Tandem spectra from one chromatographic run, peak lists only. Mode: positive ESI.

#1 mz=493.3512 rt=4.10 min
123.0436 (3), 151.0391 (3), 179.1072 (3), 193.0885 (3), 201.1661 (4), 219.1020 (4), 219.1381 (4), 289.1803 (4), 317.2548 (3), 345.2384 (3), 355.3065 (3), 369.3179 (4), 373.3124 (11), 387.3273 (17), 389.3388 (3), 397.3136 (6), 405.2582 (3), 415.3205 (26), 423.2711 (3), 433.3354 (5), 475.3440 (14), 493.3536 (100)

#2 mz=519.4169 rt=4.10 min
59.0635 (40), 116.9690 (2), 177.0520 (8), 195.0321 (2), 210.1799 (3), 325.2791 (2), 339.1665 (2), 347.2913 (4), 373.2973 (2), 413.2683 (3), 431.3145 (3), 437.3411 (3), 441.3342 (2), 443.3427 (2), 447.3458 (7), 459.3476 (4), 461.3856 (4), 475.3420 (3), 501.3070 (6), 501.3540 (34), 501.4444 (3), 519.4139 (100)

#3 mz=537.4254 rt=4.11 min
59.0634 (42), 195.0366 (2), 417.1537 (1), 417.3388 (1), 461.3859 (2), 478.3970 (1), 479.3741 (3), 479.3934 (3), 519.4313 (2), 535.7529 (1), 537.4260 (100)

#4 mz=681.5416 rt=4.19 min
59.0632 (7), 227.1998 (2), 440.2155 (3), 495.2651 (2), 496.2684 (3), 505.1598 (3), 577.1846 (1), 578.1960 (1), 608.4021 (5), 616.1766 (2), 620.1909 (2), 621.1848 (14), 622.0441 (5), 622.1857 (16), 623.4370 (3), 637.2189 (2), 637.2830 (2), 640.1921 (2), 651.3306 (4), 664.4427 (6), 664.4695 (6), 681.5416 (100)

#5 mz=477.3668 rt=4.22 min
59.0646 (68), 126.0287 (2), 165.0935 (4), 166.0909 (2), 178.0869 (3), 187.1515 (2), 195.0380 (7), 377.2751 (17), 417.3415 (5), 435.3433 (2), 436.3092 (6), 444.3823 (5), 477.3691 (100)

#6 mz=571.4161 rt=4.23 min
129.0551 (8), 201.1153 (10), 232.9834 (26), 250.9911 (3), 293.1416 (5), 313.2381 (96), 329.1680 (3), 374.0998 (4), 377.2735 (15), 433.3083 (7), 441.2909 (3), 479.3278 (3), 485.3344 (5), 497.1438 (5), 498.1492 (46), 511.2169 (7), 512.1678 (7), 529.2298 (6), 553.4435 (6), 554.4485 (5), 556.1548 (14), 571.4139 (100)

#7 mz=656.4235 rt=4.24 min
116.9688 (9), 165.0923 (2), 166.0873 (4), 195.0364 (100), 203.1077 (3), 427.3550 (6), 444.3843 (63), 462.3934 (96), 521.1357 (3), 594.1691 (3), 615.1876 (9), 616.1762 (12), 638.1592 (18), 656.4227 (78)

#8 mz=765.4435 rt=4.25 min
195.0367 (12), 232.9835 (4), 324.9088 (7), 427.0127 (100), 445.0222 (9), 571.1777 (11), 571.3037 (5), 571.4161 (5), 616.1729 (2), 705.4868 (2)

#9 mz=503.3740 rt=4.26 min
137.0583 (7), 177.0884 (6), 195.0372 (6), 219.1386 (5), 261.1857 (7), 275.2009 (5), 289.2156 (6), 307.3036 (5), 317.2474 (6), 345.2773 (7), 383.3311 (5), 397.3435 (8), 401.3414 (56), 415.3569 (23), 425.3406 (20), 443.3027 (17), 443.3507 (32), 459.3136 (11), 461.3613 (8), 462.2456 (6), 475.3788 (8), 503.3719 (100)

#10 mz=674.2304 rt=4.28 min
557.1625 (4), 614.1801 (38), 616.1759 (100), 638.1577 (4), 674.2285 (21)

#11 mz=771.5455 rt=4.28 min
59.0520 (4), 117.0911 (4), 157.1228 (3), 175.1320 (8), 184.0846 (3), 233.1755 (6), 234.1779 (2), 270.7088 (2), 327.1343 (4), 385.1794 (3), 433.0265 (2), 443.2205 (4), 465.3392 (2), 501.2629 (3), 614.1865 (5), 616.1758 (16), 617.1769 (3), 753.5096 (2), 754.0974 (2), 765.8643 (12), 766.2032 (7), 771.5436 (100)

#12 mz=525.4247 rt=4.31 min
59.0631 (33), 171.0637 (1), 195.0360 (1), 356.2529 (3), 377.2726 (1), 407.3476 (3), 408.1408 (2), 421.3635 (4), 448.1173 (2), 465.3213 (2), 480.3768 (6), 484.3523 (11), 525.4265 (100)

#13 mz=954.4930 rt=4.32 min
616.1783 (100), 617.1812 (96), 618.1912 (3), 638.1802 (6), 923.6747 (4), 954.5026 (49)

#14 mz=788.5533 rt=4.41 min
184.0746 (2), 201.1126 (4), 303.3049 (6), 313.2362 (24), 321.3159 (7), 329.1677 (2), 338.3432 (17), 391.2597 (2), 401.2160 (12), 451.2855 (9), 513.3418 (18), 529.2665 (4), 557.1669 (2), 603.5339 (2), 616.1794 (7), 641.3806 (2), 647.5052 (2), 659.3987 (3), 770.5611 (2), 771.5176 (6), 771.5471 (2), 788.5503 (100)

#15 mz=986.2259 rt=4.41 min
598.1648 (5), 616.1752 (17), 792.1973 (100), 986.2283 (19)

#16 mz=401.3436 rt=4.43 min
69.0740 (3), 95.0845 (5), 121.0692 (2), 123.1181 (4), 135.0821 (3), 137.0595 (46), 149.0612 (3), 151.0726 (4), 162.0666 (2), 163.0749 (15), 165.0919 (5), 177.0909 (17), 191.1045 (24), 195.0362 (2), 205.1192 (8), 219.1354 (1), 275.2025 (4), 289.0709 (9), 318.1915 (3), 360.3217 (12), 383.3275 (3), 401.3409 (100)

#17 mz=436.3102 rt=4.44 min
98.9761 (2), 125.0596 (2), 137.0591 (2), 149.0241 (3), 153.0540 (4), 154.0566 (2), 268.1607 (2), 295.1912 (2), 296.1956 (3), 309.2095 (2), 310.2108 (3), 324.2245 (2), 338.2405 (3), 352.2558 (2), 366.2729 (2), 374.2705 (7), 376.2891 (66), 380.2860 (3), 394.3040 (5), 418.3390 (4), 419.3131 (3), 436.3103 (100)

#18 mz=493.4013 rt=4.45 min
59.0637 (68), 59.0849 (2), 151.0726 (3), 165.0659 (1), 193.1215 (3), 195.0389 (6), 195.0750 (2), 351.1410 (4), 360.3238 (3), 405.3104 (5), 433.2995 (2), 451.3051 (4), 452.2869 (6), 493.3958 (100)

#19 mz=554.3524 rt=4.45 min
169.0497 (3), 217.0179 (100), 355.0714 (4), 360.3223 (7), 371.0994 (6), 477.3602 (4), 478.3600 (17)

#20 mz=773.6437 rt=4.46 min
184.0731 (75), 185.0754 (13), 313.2735 (4), 376.2878 (17), 419.3191 (4), 436.3083 (100), 672.1406 (6), 714.1447 (8), 755.5706 (14), 773.6403 (81)

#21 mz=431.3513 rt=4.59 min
116.9686 (14), 134.9783 (3), 137.0610 (1), 147.0834 (1), 149.0215 (1), 165.0524 (1), 167.0702 (27), 175.0757 (2), 177.0922 (1), 181.0826 (1), 189.0912 (2), 191.1126 (1), 193.0842 (1), 195.0356 (39), 203.1037 (2), 207.1013 (2), 237.0824 (52), 413.3362 (2), 413.3776 (2), 414.3502 (4), 431.3518 (100)

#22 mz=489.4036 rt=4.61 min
59.0632 (19), 163.0355 (5), 165.0923 (2), 166.0984 (4), 167.0707 (15), 195.0374 (4), 207.1014 (5), 237.0827 (5), 265.0599 (5), 321.1259 (8), 377.1898 (15), 402.3071 (3), 403.3266 (4), 427.3607 (4), 429.3338 (39), 429.3702 (2), 429.3814 (2), 431.3506 (100), 433.2506 (13), 447.3763 (5), 489.4015 (75)

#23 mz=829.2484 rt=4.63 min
59.0537 (3), 117.0911 (6), 175.1329 (9), 184.0840 (3), 233.1726 (8), 327.1354 (4), 385.1873 (3), 407.3012 (4), 425.3114 (4), 443.2196 (6), 483.2508 (3), 559.3030 (5), 616.1779 (3), 633.1681 (4), 634.1777 (4), 635.1755 (13), 811.5375 (4), 811.6002 (4), 823.5761 (14), 823.9144 (11), 826.9512 (4), 829.2495 (100)

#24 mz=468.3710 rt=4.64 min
59.0632 (13), 109.0984 (3), 151.0745 (7), 189.0904 (4), 191.1045 (5), 276.1295 (2), 410.3180 (100), 422.3765 (3), 433.3240 (3), 451.3702 (5), 451.4054 (4), 468.3693 (58)

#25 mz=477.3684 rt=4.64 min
59.0636 (100), 177.0906 (2), 348.1750 (4), 399.3596 (3), 417.1464 (5), 427.3663 (5), 436.3199 (2), 460.3033 (4), 475.8539 (3), 477.3669 (95)

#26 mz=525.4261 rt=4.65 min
59.0635 (48), 59.0901 (2), 430.3582 (5), 448.3845 (5), 465.3157 (5), 465.3272 (9), 525.4222 (100)

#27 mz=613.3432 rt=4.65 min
116.9697 (12), 195.0353 (100), 555.1524 (3), 613.3388 (21)

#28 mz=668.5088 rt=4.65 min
295.2266 (6), 321.2761 (16), 335.2580 (6), 339.2889 (29), 353.2673 (33), 369.2279 (27), 395.2428 (100), 453.3618 (9), 467.3730 (21), 474.3703 (9), 479.3768 (76), 493.3860 (33), 557.1603 (5), 609.4718 (24), 610.4473 (13), 616.1750 (25), 618.0017 (10), 632.1692 (32), 633.5109 (28), 651.4846 (30), 651.5145 (23), 666.4103 (10)

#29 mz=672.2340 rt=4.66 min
441.9893 (9), 547.0237 (3), 555.1697 (4), 614.1809 (100), 617.1813 (10), 618.0097 (5), 636.0193 (3), 654.1213 (29), 672.2367 (29)

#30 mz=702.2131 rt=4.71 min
184.0729 (100), 223.0621 (11), 267.0011 (10), 281.0495 (11), 297.0834 (10), 341.0171 (25), 355.0692 (38), 369.2252 (19), 371.1017 (46), 429.0896 (23), 445.1191 (40), 453.3500 (7), 467.3734 (8), 616.1721 (7), 617.1714 (6), 639.1602 (8), 642.1606 (12), 667.1796 (7), 667.4966 (6), 667.5201 (9), 685.4849 (5), 702.2124 (75)

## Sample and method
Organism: Homo sapiens
Study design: Lipidomics of subcutaneous white adipose tissue biopsies from patients carrying different hormone-sensitive lipase (HSL) variants. The design compares wild type, heterozygous and knockout HSL carriers.
Material: white subcutaneous adipose tissue
Method: QTOF positive mode
Dataset: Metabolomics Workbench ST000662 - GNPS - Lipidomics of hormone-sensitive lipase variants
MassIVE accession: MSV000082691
